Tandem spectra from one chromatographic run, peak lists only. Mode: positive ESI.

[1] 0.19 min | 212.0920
81.0701	37
88.0759	65
93.0700	42
111.0441	50
148.0758	42
149.0712	44
166.0865	37
194.0814	100
195.0768	38
212.0919	90

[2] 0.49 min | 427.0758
98.9755	6
158.9968	10
170.9967	16
219.0179	13
261.0285	100
262.0321	9
279.0391	70
280.0423	6
307.0345	9
321.0497	28

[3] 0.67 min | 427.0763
158.9966	5
170.9965	18
185.0123	6
189.0071	7
219.0182	7
261.0284	100
262.0315	7
279.0389	75
307.0341	9
321.0495	35

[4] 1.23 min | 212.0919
88.0758	65
93.0700	33
95.0855	38
107.0855	34
111.0440	46
157.0764	33
185.0710	39
194.0811	100
195.1128	34
212.0921	58

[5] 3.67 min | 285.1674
74.0966	6
79.0203	5
80.9480	15
90.9765	6
91.8914	11
134.0600	20
163.0755	9
179.1275	6
272.1895	7
285.1673	100

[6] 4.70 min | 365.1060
80.9481	6
90.9767	9
135.0939	6
151.0969	6
163.1604	5
219.9779	6
246.2195	5
285.0995	5
345.0586	7
365.1060	100

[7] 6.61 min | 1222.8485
91.8917	13
97.9672	5
203.1067	7
204.1098	6
219.1746	8
259.1696	100
260.1732	46
574.0699	4
768.3621	4
1128.8383	5

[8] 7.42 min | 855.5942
310.1440	36
328.1544	24
338.1391	62
340.1551	26
356.1499	69
384.1449	78
402.1551	100
403.1592	30
430.1490	25
448.1617	35

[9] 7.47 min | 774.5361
201.0912	21
229.0860	82
257.0811	100
275.0916	38
303.0865	37
321.0970	38
331.1544	23
367.1023	23
377.1597	26
433.2224	30

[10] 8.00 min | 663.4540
57.0704	73
327.0785	50
383.1410	61
384.1447	22
439.2038	77
440.2073	21
495.2665	100
496.2703	31
551.3284	27
552.3335	13

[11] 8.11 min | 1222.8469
55.8899	7
83.1098	8
88.0683	8
233.1347	8
259.1697	100
260.1730	46
422.2396	10
481.3275	10
565.0611	11
766.9448	11

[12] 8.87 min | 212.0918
88.0759	96
111.0443	61
121.1012	40
134.0602	55
148.0757	57
149.0710	43
185.0711	54
194.0813	57
195.0766	43
212.0920	100

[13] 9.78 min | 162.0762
69.0339	36
73.0288	32
74.0604	31
84.9599	32
85.0286	58
116.0708	100
117.0546	30
134.0813	70
144.0655	55
162.0762	52

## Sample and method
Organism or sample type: Homo sapiens
Instrument: Q Exactive
Material: human milk
